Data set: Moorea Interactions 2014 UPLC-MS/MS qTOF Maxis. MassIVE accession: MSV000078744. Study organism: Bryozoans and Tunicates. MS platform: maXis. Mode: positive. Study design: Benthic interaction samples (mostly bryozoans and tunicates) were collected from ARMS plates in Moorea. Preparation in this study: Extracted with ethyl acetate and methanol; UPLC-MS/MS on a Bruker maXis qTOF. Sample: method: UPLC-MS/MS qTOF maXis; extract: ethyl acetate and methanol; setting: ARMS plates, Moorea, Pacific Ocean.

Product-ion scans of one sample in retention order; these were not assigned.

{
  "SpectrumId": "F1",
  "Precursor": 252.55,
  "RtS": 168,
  "peaks": [[104.55,0.206],[129.79,0.191],[158.67,0.169],[170.65,0.195],[182.83,0.210],[191.74,0.357],[194.60,0.217],[198.61,0.500],[200.59,0.169],[216.59,0.809],[217.59,0.180],[223.56,0.176],[231.06,0.243],[234.57,1.000],[236.56,0.202],[239.56,0.169],[245.76,0.213],[252.55,0.500]]
}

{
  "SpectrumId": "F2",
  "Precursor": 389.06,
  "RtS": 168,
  "peaks": [[52.17,0.343],[148.78,1.000],[159.81,0.350],[164.57,0.419],[209.71,0.371],[235.28,0.406],[255.98,0.392],[281.77,0.385],[291.44,0.357],[311.88,0.496],[330.41,0.469],[336.33,0.608],[354.31,0.581],[355.57,0.350],[363.56,0.378],[368.31,0.343],[373.57,0.385],[387.23,0.357]]
}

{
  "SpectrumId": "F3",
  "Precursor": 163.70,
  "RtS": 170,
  "peaks": [[88.81,0.439],[95.94,0.187],[97.80,0.458],[115.78,0.486],[120.73,0.280],[125.27,0.448],[127.84,0.346],[133.77,1.000],[134.72,0.299],[136.72,0.645],[138.72,0.448],[142.75,0.458]]
}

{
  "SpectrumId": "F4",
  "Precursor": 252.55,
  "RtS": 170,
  "peaks": [[100.34,0.394],[100.88,0.433],[109.00,0.362],[109.06,0.567],[130.06,0.362],[149.78,0.370],[177.70,0.402],[182.17,0.551],[187.66,0.370],[198.60,1.000],[199.59,0.378],[204.60,0.551],[216.59,0.772],[217.59,0.559],[218.58,0.425],[234.57,0.906],[235.57,0.575],[236.56,0.496]]
}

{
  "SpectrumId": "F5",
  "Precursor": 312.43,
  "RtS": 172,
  "peaks": [[148.82,0.354],[148.89,0.336],[169.77,0.382],[188.61,0.373],[191.73,0.400],[227.51,0.391],[231.71,0.364],[234.67,0.364],[258.48,0.864],[258.52,0.446],[259.47,0.509],[260.51,0.436],[270.48,0.446],[276.46,1.000],[278.45,0.364],[290.44,0.491],[294.45,0.964],[312.42,0.409]]
}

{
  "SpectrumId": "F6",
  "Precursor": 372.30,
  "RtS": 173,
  "peaks": [[45.94,0.388],[140.88,0.398],[141.82,0.439],[206.73,0.398],[214.80,0.490],[238.72,0.459],[260.55,0.367],[267.62,0.377],[274.68,0.337],[292.43,0.408],[311.09,0.398],[318.36,0.500],[320.34,0.888],[334.33,0.388],[340.31,0.408],[354.31,0.377],[368.39,0.388],[372.29,1.000]]
}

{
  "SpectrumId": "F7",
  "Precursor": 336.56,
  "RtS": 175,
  "peaks": [[111.91,0.327],[134.89,0.346],[158.72,0.354],[202.80,0.446],[203.62,0.400],[204.76,0.400],[215.59,0.364],[220.66,0.436],[221.57,1.000],[222.06,0.491],[230.54,0.354],[258.49,0.591],[276.46,0.409],[283.01,0.509],[290.43,0.682],[294.45,0.364],[298.42,0.491],[312.90,0.464]]
}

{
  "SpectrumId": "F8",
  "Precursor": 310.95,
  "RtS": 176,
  "peaks": [[126.85,0.429],[128.89,0.473],[155.83,0.447],[158.84,0.536],[161.82,0.411],[182.70,0.634],[218.55,0.420],[228.60,0.438],[229.56,0.438],[234.60,0.411],[255.64,0.491],[269.49,0.438],[272.46,0.536],[276.46,1.000],[284.99,0.411],[292.45,0.634],[299.91,0.545],[306.44,0.464]]
}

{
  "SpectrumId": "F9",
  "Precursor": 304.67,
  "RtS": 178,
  "peaks": [[129.85,0.370],[141.83,0.370],[155.80,0.435],[180.80,0.370],[184.63,0.454],[207.05,0.389],[223.01,0.509],[228.52,0.389],[231.17,0.500],[233.68,0.398],[234.58,0.370],[237.49,0.398],[239.55,0.417],[244.55,0.407],[260.49,1.000],[263.48,0.398],[270.52,0.426],[304.66,0.380]]
}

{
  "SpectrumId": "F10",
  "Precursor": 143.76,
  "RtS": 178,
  "peaks": [[56.97,0.152],[88.81,1.000],[97.80,0.416],[97.83,0.232],[100.21,0.400],[115.78,0.320],[124.78,0.280],[125.77,0.360],[133.76,0.368],[134.74,0.440],[135.72,0.448],[137.38,0.320],[137.60,0.312],[143.76,0.328]]
}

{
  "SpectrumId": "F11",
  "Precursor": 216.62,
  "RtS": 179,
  "peaks": [[63.44,0.423],[71.13,0.505],[100.28,0.320],[102.56,0.505],[112.82,0.351],[114.87,0.536],[116.87,1.000],[130.86,0.330],[141.84,0.340],[142.75,0.505],[154.75,0.454],[158.71,0.392],[159.82,0.381],[174.69,0.464],[179.76,0.381],[191.64,0.557],[197.68,0.443],[210.59,0.340]]
}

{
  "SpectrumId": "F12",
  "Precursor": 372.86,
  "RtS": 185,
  "peaks": [[114.07,0.474],[134.72,0.405],[140.88,0.371],[180.88,0.379],[199.64,0.388],[226.75,0.457],[269.48,0.388],[277.47,0.474],[290.43,0.396],[304.65,0.431],[305.39,0.371],[310.91,0.578],[312.70,0.371],[330.82,0.379],[336.34,0.457],[354.32,1.000],[355.11,0.379],[364.52,0.405]]
}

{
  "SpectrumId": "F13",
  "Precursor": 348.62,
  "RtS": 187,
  "peaks": [[58.11,0.227],[94.29,0.215],[109.90,0.215],[119.89,0.203],[128.86,0.203],[141.04,0.171],[163.80,0.179],[175.80,0.227],[208.76,0.215],[217.55,0.167],[234.74,0.183],[245.06,0.203],[251.79,0.171],[269.54,0.223],[283.69,0.187],[290.42,0.179],[295.41,0.199],[348.62,1.000]]
}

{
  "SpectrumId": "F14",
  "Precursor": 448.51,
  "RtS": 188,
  "peaks": [[118.15,0.380],[119.01,0.372],[119.89,0.333],[128.89,0.349],[202.78,1.000],[219.79,0.364],[284.91,0.434],[294.39,0.372],[295.69,0.520],[316.39,0.426],[341.32,0.364],[348.07,0.512],[358.30,0.364],[387.36,0.411],[389.46,0.364],[396.20,0.372],[414.17,0.388],[419.18,0.349]]
}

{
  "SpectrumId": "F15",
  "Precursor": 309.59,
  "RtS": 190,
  "peaks": [[148.76,0.500],[177.83,0.561],[178.75,0.531],[188.75,0.500],[189.73,0.837],[191.74,0.521],[193.61,0.469],[196.61,0.531],[205.69,0.673],[207.71,0.745],[212.58,1.000],[215.55,0.582],[262.01,0.592],[269.46,0.612],[274.52,0.469],[276.46,0.510],[294.44,0.745],[294.46,0.541]]
}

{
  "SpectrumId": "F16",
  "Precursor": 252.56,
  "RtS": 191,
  "peaks": [[65.24,0.288],[122.92,0.341],[138.85,0.329],[139.79,0.270],[142.84,0.323],[156.72,0.449],[162.68,0.275],[187.75,0.329],[191.74,0.281],[207.10,0.275],[216.59,0.581],[218.58,0.293],[219.17,0.299],[222.19,0.275],[234.57,1.000],[236.57,0.353],[239.55,0.275],[252.55,0.515]]
}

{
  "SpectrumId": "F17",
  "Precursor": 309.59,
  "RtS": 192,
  "peaks": [[88.46,0.500],[122.84,0.385],[177.75,0.375],[177.78,0.364],[189.72,0.697],[226.53,0.417],[232.48,0.469],[243.52,0.469],[246.96,0.479],[258.44,0.500],[258.48,1.000],[260.49,0.572],[262.53,0.427],[263.48,0.552],[274.51,0.375],[276.46,0.427],[288.46,0.437],[294.45,0.531]]
}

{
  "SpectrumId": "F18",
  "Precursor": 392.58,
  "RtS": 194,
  "peaks": [[46.35,0.120],[119.82,0.097],[119.89,0.157],[128.90,0.083],[134.89,0.107],[204.73,0.099],[214.71,0.099],[221.51,0.116],[231.96,0.095],[254.02,0.110],[272.45,0.091],[297.44,0.089],[302.39,0.085],[309.46,0.089],[328.32,0.093],[356.30,0.085],[359.34,0.105],[392.58,1.000]]
}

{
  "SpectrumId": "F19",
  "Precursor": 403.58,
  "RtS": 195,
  "peaks": [[113.94,0.964],[142.79,0.714],[155.83,0.714],[172.85,0.625],[224.75,0.804],[233.64,0.786],[241.79,0.661],[261.58,0.750],[264.48,0.768],[296.99,0.929],[322.18,0.643],[322.70,0.857],[328.34,0.786],[330.36,0.839],[332.33,1.000],[369.27,0.643],[369.75,0.857],[383.77,0.875]]
}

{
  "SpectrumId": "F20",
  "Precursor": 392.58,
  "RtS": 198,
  "peaks": [[96.68,0.394],[109.82,0.657],[119.60,0.404],[146.87,0.404],[161.68,0.465],[266.66,0.444],[283.66,0.364],[284.42,0.465],[294.41,0.394],[302.40,0.434],[325.65,0.444],[346.31,0.384],[356.30,0.485],[356.79,0.455],[373.29,0.323],[377.30,0.354],[385.90,0.414],[392.57,1.000]]
}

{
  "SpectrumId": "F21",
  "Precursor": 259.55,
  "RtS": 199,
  "peaks": [[56.46,0.457],[74.84,0.491],[116.74,0.371],[143.83,0.388],[156.72,0.396],[167.01,0.293],[188.72,0.319],[194.62,0.354],[196.60,0.354],[198.61,0.457],[200.61,0.396],[216.59,0.354],[221.56,0.362],[234.57,0.689],[236.56,1.000],[252.54,0.319],[254.55,0.327],[257.55,0.405]]
}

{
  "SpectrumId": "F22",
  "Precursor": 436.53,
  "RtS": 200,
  "peaks": [[186.77,0.105],[198.79,0.107],[199.34,0.145],[242.72,0.102],[255.71,0.117],[266.61,0.102],[271.98,0.135],[342.36,0.105],[345.34,0.112],[349.30,0.133],[352.30,0.158],[365.26,0.107],[372.82,0.105],[382.55,0.133],[387.23,0.156],[396.55,0.107],[436.15,0.115],[436.53,1.000]]
}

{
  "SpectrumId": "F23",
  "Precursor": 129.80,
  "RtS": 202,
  "peaks": [[94.83,0.054],[98.82,0.365],[109.78,0.398],[116.75,1.000]]
}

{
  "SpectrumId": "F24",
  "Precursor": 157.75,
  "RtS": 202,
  "peaks": [[59.55,0.793],[90.13,0.424],[97.80,0.587],[106.79,1.000],[109.81,0.381],[116.75,0.511],[116.77,0.565],[117.74,0.565],[124.77,0.576],[133.76,0.435],[134.26,0.402],[134.72,0.511],[135.75,0.402],[136.10,0.152],[141.83,0.185],[142.76,0.967],[153.70,0.457],[156.22,0.446]]
}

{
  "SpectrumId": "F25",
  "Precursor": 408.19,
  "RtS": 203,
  "peaks": [[146.84,0.291],[184.83,0.306],[219.77,0.306],[228.72,0.306],[261.74,0.426],[271.50,0.433],[279.10,0.366],[303.34,0.306],[328.50,0.358],[338.66,0.657],[349.65,0.381],[350.31,0.433],[360.82,0.403],[362.73,0.366],[364.66,0.373],[374.23,0.351],[388.26,0.313],[406.58,1.000]]
}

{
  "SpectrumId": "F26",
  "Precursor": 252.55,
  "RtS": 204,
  "peaks": [[87.72,0.373],[101.78,0.415],[141.54,0.373],[153.66,0.381],[153.81,0.407],[176.61,0.381],[177.65,0.440],[179.84,0.381],[196.73,0.373],[198.61,1.000],[199.60,0.763],[200.63,0.415],[211.62,0.381],[216.60,0.424],[218.59,0.669],[234.57,0.517],[239.55,0.381],[252.55,0.644]]
}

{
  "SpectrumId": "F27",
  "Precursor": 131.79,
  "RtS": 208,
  "peaks": [[46.71,0.754],[53.25,0.754],[59.24,0.579],[83.16,0.088],[106.48,0.772],[106.79,0.930],[115.78,0.947],[116.75,0.684],[121.58,1.000]]
}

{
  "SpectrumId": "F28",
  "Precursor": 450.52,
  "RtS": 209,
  "peaks": [[168.90,0.473],[233.06,0.366],[244.74,0.366],[252.75,0.420],[262.49,0.455],[308.37,0.473],[321.36,0.402],[326.34,0.455],[337.72,0.375],[347.88,0.455],[348.54,0.411],[351.34,0.420],[356.27,0.393],[373.56,0.375],[391.54,0.393],[414.20,0.411],[448.49,0.402],[450.53,1.000]]
}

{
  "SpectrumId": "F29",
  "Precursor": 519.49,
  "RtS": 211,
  "peaks": [[102.91,0.324],[119.89,0.453],[126.88,0.358],[132.87,1.000],[185.79,0.318],[233.82,0.297],[244.52,0.426],[259.78,0.392],[338.92,0.399],[342.31,0.324],[364.26,0.297],[364.95,0.351],[369.22,0.351],[394.84,0.378],[401.20,0.365],[403.21,0.338],[427.53,0.406],[429.15,0.344]]
}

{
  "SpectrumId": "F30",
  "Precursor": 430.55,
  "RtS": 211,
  "peaks": [[128.89,1.000],[138.50,0.444],[154.83,0.437],[172.77,0.437],[198.86,0.645],[207.71,0.370],[244.79,0.385],[269.28,0.378],[283.67,0.593],[329.82,0.370],[353.62,0.452],[355.87,0.378],[357.97,0.422],[360.98,0.437],[366.61,0.378],[388.11,0.385],[396.24,0.422],[416.57,0.467]]
}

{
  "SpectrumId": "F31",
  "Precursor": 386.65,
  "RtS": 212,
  "peaks": [[83.14,0.491],[97.83,0.426],[116.81,0.454],[128.98,0.444],[146.88,0.435],[186.75,0.509],[204.80,1.000],[205.80,0.583],[230.53,0.491],[243.01,0.481],[282.90,0.463],[288.51,0.500],[293.43,0.472],[298.42,0.463],[299.42,0.435],[319.39,0.537],[353.29,0.454],[386.53,0.417]]
}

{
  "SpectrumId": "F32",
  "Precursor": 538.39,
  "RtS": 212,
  "peaks": [[98.07,0.514],[128.89,0.514],[140.83,0.448],[160.82,0.419],[237.73,0.467],[330.61,0.428],[338.93,0.457],[346.38,0.533],[375.26,0.467],[383.62,0.600],[395.52,0.457],[396.23,0.438],[397.30,0.505],[400.61,0.467],[403.02,0.495],[461.46,0.467],[527.85,0.467],[538.40,1.000]]
}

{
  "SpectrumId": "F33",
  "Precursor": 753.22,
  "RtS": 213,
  "peaks": [[198.26,0.271],[324.66,0.232],[326.66,0.412],[447.09,0.299],[483.03,0.271],[536.13,0.305],[540.44,0.232],[541.42,1.000],[544.43,0.226],[575.86,0.294],[576.04,0.249],[586.30,0.294],[587.76,0.254],[604.09,0.226],[613.29,0.333],[667.35,0.277],[738.94,0.277],[753.24,0.249]]
}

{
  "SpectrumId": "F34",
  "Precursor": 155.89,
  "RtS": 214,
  "peaks": [[72.10,0.432],[88.81,0.484],[97.80,0.622],[106.83,0.453],[107.29,0.516],[115.78,0.548],[116.74,0.421],[124.78,0.432],[125.77,0.463],[133.76,1.000],[134.73,0.895],[134.76,0.558],[135.26,0.569],[142.75,0.505],[143.25,0.505],[152.71,0.400],[153.71,0.474]]
}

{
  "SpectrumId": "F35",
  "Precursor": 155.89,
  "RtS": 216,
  "peaks": [[68.38,0.343],[97.80,0.307],[100.79,0.325],[106.79,0.939],[107.29,0.289],[115.78,0.512],[116.74,0.349],[116.78,0.693],[118.74,0.325],[124.08,0.253],[127.83,0.361],[133.76,1.000],[134.26,0.512],[134.72,0.500],[136.72,0.283],[142.75,0.789],[151.74,0.325],[152.71,0.241]]
}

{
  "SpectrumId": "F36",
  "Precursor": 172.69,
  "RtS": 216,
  "peaks": [[53.78,0.348],[85.86,0.312],[97.83,0.333],[100.12,0.370],[116.74,0.536],[118.74,0.268],[125.14,0.391],[132.79,0.290],[133.77,0.355],[134.71,0.442],[134.73,0.275],[135.32,0.377],[138.73,0.493],[140.81,0.391],[141.82,0.341],[154.30,0.471],[155.30,0.406],[156.71,1.000]]
}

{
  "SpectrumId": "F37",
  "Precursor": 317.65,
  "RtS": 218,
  "peaks": [[172.66,0.417],[190.65,0.417],[194.64,0.504],[203.58,0.435],[204.80,1.000],[205.81,0.383],[212.30,0.565],[240.22,0.435],[243.50,0.391],[251.53,0.400],[253.54,0.391],[255.85,0.435],[258.52,0.487],[262.50,0.426],[271.45,0.391],[281.46,0.409],[288.59,0.426],[293.63,0.548]]
}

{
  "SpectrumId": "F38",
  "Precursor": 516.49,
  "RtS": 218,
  "peaks": [[128.84,0.215],[152.07,0.232],[158.84,0.197],[196.81,0.189],[198.74,0.211],[206.81,0.197],[214.77,0.680],[216.78,0.241],[225.78,0.215],[228.74,0.219],[285.73,1.000],[286.73,0.763],[307.44,0.224],[319.60,0.290],[339.34,0.211],[397.44,0.219],[406.74,0.206],[479.06,0.189]]
}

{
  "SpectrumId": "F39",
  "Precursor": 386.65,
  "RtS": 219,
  "peaks": [[59.71,0.220],[107.65,0.224],[113.66,0.228],[128.12,0.250],[135.04,0.203],[177.83,0.539],[183.61,0.246],[195.82,0.207],[204.61,0.228],[204.80,1.000],[252.52,0.220],[275.76,0.198],[278.40,0.211],[288.70,0.246],[290.93,0.198],[295.88,0.254],[325.45,0.203],[370.28,0.271]]
}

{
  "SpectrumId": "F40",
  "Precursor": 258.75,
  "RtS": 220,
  "peaks": [[71.77,0.587],[97.94,0.402],[129.85,0.772],[145.48,0.576],[152.79,0.500],[156.72,0.456],[157.48,0.609],[198.61,1.000],[200.61,0.663],[201.62,0.652],[206.83,0.543],[214.77,0.902],[216.59,0.642],[218.59,0.521],[231.57,0.554],[234.57,0.598],[235.57,0.565],[236.56,0.967]]
}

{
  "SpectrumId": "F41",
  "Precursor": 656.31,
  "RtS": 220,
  "peaks": [[132.88,0.247],[133.77,0.177],[133.87,0.165],[200.80,0.177],[211.79,0.177],[226.80,0.144],[266.73,0.144],[311.41,0.230],[357.57,0.152],[464.07,0.189],[472.51,0.152],[531.57,0.169],[560.91,0.156],[568.19,0.156],[584.39,0.148],[590.69,0.206],[636.76,0.156],[656.30,1.000]]
}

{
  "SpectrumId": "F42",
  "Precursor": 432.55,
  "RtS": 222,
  "peaks": [[128.89,1.000],[138.87,0.430],[184.74,0.422],[186.84,0.398],[199.79,0.430],[214.33,0.406],[227.76,0.414],[248.54,0.422],[283.69,0.430],[310.72,0.414],[315.41,0.531],[334.82,0.422],[355.59,0.672],[357.59,0.414],[371.09,0.414],[377.65,0.406],[410.83,0.484],[432.54,0.406]]
}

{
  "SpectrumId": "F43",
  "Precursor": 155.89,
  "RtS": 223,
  "peaks": [[63.87,0.432],[73.57,0.421],[73.61,0.095],[77.18,0.621],[88.81,0.495],[97.80,0.832],[106.79,0.242],[107.29,0.516],[115.78,0.126],[120.75,0.284],[124.77,0.600],[125.77,0.347],[133.76,1.000],[134.73,0.505],[143.26,0.453],[152.71,0.389]]
}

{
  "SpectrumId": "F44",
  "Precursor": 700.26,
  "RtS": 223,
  "peaks": [[227.67,0.367],[239.70,0.333],[326.66,0.479],[377.50,0.470],[380.23,0.410],[428.66,0.402],[470.09,0.453],[531.89,0.444],[533.97,0.316],[537.41,0.376],[552.04,0.367],[558.84,0.333],[570.30,0.359],[571.79,0.325],[576.81,0.316],[585.80,0.342],[621.71,0.436],[700.25,1.000]]
}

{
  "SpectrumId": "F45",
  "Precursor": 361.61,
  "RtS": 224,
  "peaks": [[72.68,0.338],[132.87,0.338],[144.83,0.345],[182.86,0.717],[218.54,0.338],[226.74,0.372],[240.07,0.359],[282.49,0.345],[295.31,0.407],[308.42,0.352],[315.44,0.331],[320.37,0.345],[329.35,0.338],[357.83,0.359],[359.12,0.324],[359.61,0.338],[359.65,0.324],[361.61,1.000]]
}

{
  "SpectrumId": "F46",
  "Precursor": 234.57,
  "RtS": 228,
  "peaks": [[72.10,0.490],[89.85,0.458],[93.64,0.521],[94.05,0.510],[100.25,0.583],[138.77,0.469],[140.75,1.000],[156.66,0.667],[166.65,0.573],[168.65,0.427],[172.65,0.500],[174.69,0.479],[182.64,0.573],[184.67,0.469],[191.61,0.583],[198.61,0.885],[201.62,0.479],[234.57,0.583]]
}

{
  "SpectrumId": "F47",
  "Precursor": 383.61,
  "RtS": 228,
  "peaks": [[55.09,0.510],[92.17,0.414],[156.85,0.404],[167.85,0.385],[173.81,0.356],[174.27,0.567],[182.85,0.471],[197.69,0.586],[204.80,1.000],[204.83,0.375],[207.72,0.385],[236.53,0.394],[260.50,0.471],[273.68,0.394],[312.69,0.414],[334.83,0.414],[337.63,0.423],[360.82,0.433]]
}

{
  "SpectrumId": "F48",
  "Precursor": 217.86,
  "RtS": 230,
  "peaks": [[71.64,0.324],[101.78,0.333],[105.92,0.324],[116.87,0.369],[132.79,0.396],[138.73,0.306],[148.66,0.396],[156.72,0.432],[161.72,0.324],[172.77,0.270],[176.70,0.360],[188.76,0.342],[194.63,0.270],[197.68,0.414],[199.68,0.324],[200.62,0.504],[200.87,0.297],[217.86,1.000]]
}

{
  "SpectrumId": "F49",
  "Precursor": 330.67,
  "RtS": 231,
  "peaks": [[102.89,0.199],[118.90,0.236],[122.76,0.209],[124.82,0.304],[158.67,0.209],[202.77,0.199],[207.28,0.215],[212.58,0.251],[226.84,0.209],[232.54,0.225],[245.51,0.251],[260.49,0.325],[272.46,0.309],[289.47,0.225],[290.94,0.288],[303.56,0.209],[313.42,0.236],[330.68,1.000]]
}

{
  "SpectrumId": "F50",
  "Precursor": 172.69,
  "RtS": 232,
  "peaks": [[75.39,0.676],[98.80,0.620],[101.73,0.634],[108.01,0.578],[116.75,0.747],[117.36,0.690],[133.35,0.986],[134.73,0.676],[136.81,0.887],[137.85,1.000],[138.73,0.676],[142.75,0.747],[143.75,0.732],[152.71,0.789],[154.71,0.747],[156.76,0.789],[163.70,0.662],[170.68,0.845]]
}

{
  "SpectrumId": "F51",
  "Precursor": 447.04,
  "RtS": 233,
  "peaks": [[48.58,0.767],[151.39,1.000],[165.82,0.667],[224.82,0.700],[250.54,0.700],[265.62,0.633],[308.35,0.867],[336.57,0.667],[341.80,0.817],[344.26,0.750],[348.25,0.850],[373.94,0.984],[393.22,0.700],[408.58,0.667],[428.18,0.717],[430.19,0.884],[444.60,0.667],[446.66,0.800]]
}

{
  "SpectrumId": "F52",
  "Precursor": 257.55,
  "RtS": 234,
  "peaks": [[118.15,0.480],[140.79,0.421],[145.84,0.431],[158.67,0.461],[172.84,0.382],[180.62,0.431],[192.13,0.461],[195.79,0.461],[198.60,1.000],[200.60,0.421],[226.60,0.441],[234.57,0.539],[235.56,0.539],[236.57,0.667],[239.33,0.392],[252.54,0.706],[253.54,0.402],[254.54,0.549]]
}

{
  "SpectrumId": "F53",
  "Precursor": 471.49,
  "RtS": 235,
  "peaks": [[143.84,0.412],[176.82,0.219],[228.74,0.189],[286.18,0.202],[291.64,0.219],[297.50,0.193],[308.70,0.235],[333.14,0.223],[338.65,0.206],[349.34,0.219],[353.32,0.193],[372.14,0.240],[404.15,0.219],[417.17,0.193],[430.66,0.252],[468.49,0.193],[471.44,0.193],[471.49,1.000]]
}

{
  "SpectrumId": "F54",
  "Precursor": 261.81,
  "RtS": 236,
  "peaks": [[106.79,0.934],[120.51,0.406],[120.79,0.576],[122.81,0.396],[126.79,0.472],[134.72,0.443],[154.73,0.472],[167.32,0.434],[195.82,0.406],[198.61,0.688],[199.88,1.000],[200.60,0.812],[212.64,0.453],[218.73,0.538],[234.57,0.783],[235.57,0.462],[237.55,0.453],[252.55,0.425]]
}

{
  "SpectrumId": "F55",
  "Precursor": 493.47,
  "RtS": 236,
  "peaks": [[128.90,0.136],[132.87,0.264],[160.74,0.118],[176.84,0.187],[187.80,0.138],[300.41,0.144],[346.34,0.151],[368.78,0.118],[390.66,0.126],[392.61,0.200],[398.72,0.146],[422.15,0.156],[425.96,0.126],[426.15,0.126],[445.64,0.138],[456.07,0.118],[456.51,0.118],[493.47,1.000]]
}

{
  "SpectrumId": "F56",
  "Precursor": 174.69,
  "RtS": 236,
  "peaks": [[76.25,0.505],[81.45,0.343],[106.82,0.324],[115.78,0.524],[116.74,0.353],[118.74,0.229],[121.85,0.238],[124.77,0.438],[132.75,0.229],[138.73,0.829],[139.72,0.419],[140.73,0.381],[140.90,0.133],[156.71,1.000],[157.70,0.257],[158.70,0.438],[164.20,0.476],[174.69,0.810]]
}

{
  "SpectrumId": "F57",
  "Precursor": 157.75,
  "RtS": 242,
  "peaks": [[81.60,0.306],[88.81,0.267],[89.31,0.388],[89.89,0.350],[97.80,0.344],[107.29,0.357],[115.78,1.000],[116.74,0.338],[116.78,0.274],[120.75,0.229],[124.77,0.318],[133.76,0.630],[136.26,0.261],[142.76,0.318],[143.26,0.357],[143.76,0.325],[152.71,0.547],[155.84,0.344]]
}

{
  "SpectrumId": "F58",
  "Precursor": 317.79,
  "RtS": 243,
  "peaks": [[118.15,0.433],[131.79,0.423],[136.84,0.443],[143.74,0.587],[162.67,0.412],[179.78,0.536],[194.74,0.567],[201.62,0.412],[224.53,0.639],[224.66,0.423],[241.56,0.433],[255.85,1.000],[256.85,0.629],[260.48,0.423],[282.40,0.433],[296.43,0.433],[300.37,0.567],[314.65,0.567]]
}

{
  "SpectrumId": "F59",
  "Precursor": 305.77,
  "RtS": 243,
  "peaks": [[101.93,0.720],[117.59,0.356],[145.88,0.402],[147.18,0.379],[155.92,0.379],[190.87,0.394],[194.77,0.371],[199.88,0.742],[200.87,0.348],[203.46,0.439],[217.71,0.409],[232.55,0.364],[243.83,1.000],[256.51,0.424],[256.69,0.371],[269.48,0.439],[288.63,0.432],[305.77,0.576]]
}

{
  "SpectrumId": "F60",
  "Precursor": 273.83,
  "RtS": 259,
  "peaks": [[77.05,0.319],[99.83,0.306],[116.75,0.344],[153.70,0.312],[167.83,0.275],[190.84,0.319],[194.30,0.288],[197.30,0.356],[198.61,0.400],[199.82,0.288],[216.59,0.288],[217.11,0.275],[230.26,0.356],[234.57,1.000],[235.57,0.300],[237.26,0.319],[251.51,0.300],[257.55,0.319]]
}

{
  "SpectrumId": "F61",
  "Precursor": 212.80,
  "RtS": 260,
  "peaks": [[97.79,0.473],[108.78,0.581],[109.21,0.494],[116.78,0.527],[124.77,0.624],[133.76,1.000],[134.26,0.559],[134.72,0.527],[136.87,0.355],[142.75,0.570],[143.26,0.581],[145.71,0.624],[146.67,0.484],[162.70,0.581],[168.70,0.505],[179.61,0.548],[200.83,0.118],[212.58,0.484]]
}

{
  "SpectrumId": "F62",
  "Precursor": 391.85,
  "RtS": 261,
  "peaks": [[144.46,0.451],[148.78,0.402],[194.17,0.426],[229.65,1.000],[230.64,0.746],[231.64,0.811],[262.71,0.467],[265.57,0.418],[268.67,0.500],[299.45,0.459],[304.57,0.451],[307.99,0.418],[321.41,0.418],[323.42,0.574],[329.86,0.402],[331.60,0.402],[359.30,0.738],[391.54,0.426]]
}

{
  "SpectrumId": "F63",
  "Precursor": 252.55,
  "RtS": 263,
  "peaks": [[92.89,0.256],[99.41,0.281],[109.93,0.256],[117.74,0.266],[133.35,0.241],[136.72,0.216],[147.43,0.271],[156.72,0.226],[168.66,0.231],[198.61,0.281],[200.61,0.236],[200.74,0.231],[213.58,0.246],[216.60,0.342],[217.58,0.251],[218.59,0.236],[234.57,1.000],[235.55,0.221]]
}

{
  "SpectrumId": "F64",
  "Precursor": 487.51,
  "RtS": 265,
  "peaks": [[229.73,0.161],[234.70,0.139],[289.55,0.142],[304.68,0.142],[314.33,0.187],[392.20,0.226],[407.43,0.156],[409.53,0.181],[410.18,0.142],[412.59,0.323],[413.62,0.136],[414.64,0.161],[430.16,0.178],[469.29,0.139],[469.52,0.156],[484.51,0.142],[487.41,0.181],[487.51,1.000]]
}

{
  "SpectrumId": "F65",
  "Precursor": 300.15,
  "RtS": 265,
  "peaks": [[143.87,0.776],[170.29,0.792],[173.44,0.776],[174.30,0.657],[183.78,0.672],[188.68,0.687],[215.25,0.717],[216.26,0.702],[221.55,0.702],[231.52,0.731],[234.81,0.687],[249.54,1.000],[252.23,0.792],[258.22,0.672],[258.50,0.672],[266.50,0.762],[268.48,0.881],[290.44,0.776]]
}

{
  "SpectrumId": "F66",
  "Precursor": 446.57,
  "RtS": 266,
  "peaks": [[188.72,0.251],[219.26,0.291],[232.71,0.197],[315.35,0.231],[318.46,0.246],[329.35,0.227],[339.63,0.231],[345.91,0.207],[346.32,0.227],[357.28,0.217],[361.51,0.222],[362.67,0.202],[369.19,0.246],[376.26,0.207],[398.58,0.261],[402.19,0.222],[411.61,0.212],[446.57,1.000]]
}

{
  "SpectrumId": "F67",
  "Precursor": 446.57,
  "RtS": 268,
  "peaks": [[255.72,0.126],[257.73,0.117],[266.75,0.129],[298.44,0.123],[308.60,0.145],[326.08,0.142],[336.72,0.180],[339.37,0.170],[340.36,0.123],[349.40,0.136],[351.95,0.170],[365.67,0.145],[368.26,0.148],[385.26,0.123],[401.54,0.177],[407.89,0.139],[444.20,0.155],[446.57,1.000]]
}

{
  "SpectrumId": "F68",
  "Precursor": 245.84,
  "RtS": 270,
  "peaks": [[53.65,0.533],[62.48,0.422],[100.83,0.456],[105.92,0.422],[112.81,0.522],[134.72,1.000],[134.83,0.444],[145.31,0.522],[146.67,0.589],[194.59,0.456],[197.68,0.467],[202.62,0.478],[206.66,0.578],[227.86,0.500],[228.85,0.467],[230.56,0.544],[240.57,0.533],[245.85,0.478]]
}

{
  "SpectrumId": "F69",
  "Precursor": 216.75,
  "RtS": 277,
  "peaks": [[111.93,0.446],[120.76,0.456],[121.81,0.369],[145.72,0.369],[148.82,0.533],[155.93,0.413],[156.71,1.000],[161.72,0.413],[174.70,0.467],[174.72,0.402],[179.70,0.467],[191.60,0.598],[195.59,0.391],[197.68,0.380],[198.68,0.380],[199.66,0.413],[210.81,0.391],[213.67,0.467]]
}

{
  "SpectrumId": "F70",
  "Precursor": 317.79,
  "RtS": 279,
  "peaks": [[64.48,0.361],[101.93,0.406],[108.92,0.398],[138.81,0.384],[168.66,0.481],[206.82,0.414],[211.90,0.677],[226.02,0.384],[230.26,0.421],[242.53,0.368],[246.74,0.496],[255.85,1.000],[256.85,0.384],[257.84,0.376],[261.10,0.481],[273.98,0.376],[294.52,0.474],[317.78,0.631]]
}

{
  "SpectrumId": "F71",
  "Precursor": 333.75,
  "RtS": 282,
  "peaks": [[106.71,0.248],[124.80,0.227],[131.89,0.588],[145.88,0.962],[160.82,0.227],[191.74,0.231],[197.28,0.223],[212.88,0.219],[214.56,0.248],[227.86,0.739],[241.86,0.580],[258.48,0.256],[271.82,1.000],[272.82,0.277],[280.15,0.235],[294.44,0.231],[312.42,0.273],[333.75,0.676]]
}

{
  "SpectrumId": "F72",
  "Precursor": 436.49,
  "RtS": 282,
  "peaks": [[162.81,0.295],[173.25,0.302],[238.48,0.302],[251.23,0.374],[322.64,0.302],[330.67,0.309],[340.05,0.309],[342.31,0.317],[343.38,0.367],[356.84,0.281],[357.99,0.338],[358.80,0.388],[359.38,0.338],[370.29,0.317],[370.31,0.331],[370.79,0.403],[434.54,0.317],[436.49,1.000]]
}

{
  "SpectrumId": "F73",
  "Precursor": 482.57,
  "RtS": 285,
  "peaks": [[63.61,0.439],[138.85,0.353],[157.83,0.345],[183.79,0.367],[260.61,0.374],[275.19,0.338],[317.91,0.338],[318.72,0.374],[320.37,0.468],[336.70,0.583],[337.71,0.396],[399.18,0.381],[406.19,0.396],[410.37,0.381],[411.62,1.000],[412.63,0.489],[420.17,0.353],[421.66,0.460]]
}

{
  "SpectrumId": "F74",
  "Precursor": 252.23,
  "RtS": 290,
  "peaks": [[48.47,0.644],[106.91,0.743],[148.77,0.594],[155.75,0.683],[166.79,0.594],[169.81,0.555],[182.31,0.535],[187.28,0.564],[198.61,0.772],[199.27,0.564],[201.27,0.614],[203.31,0.535],[210.71,0.574],[221.27,0.733],[223.27,0.653],[230.27,1.000],[234.58,0.802],[239.76,0.555]]
}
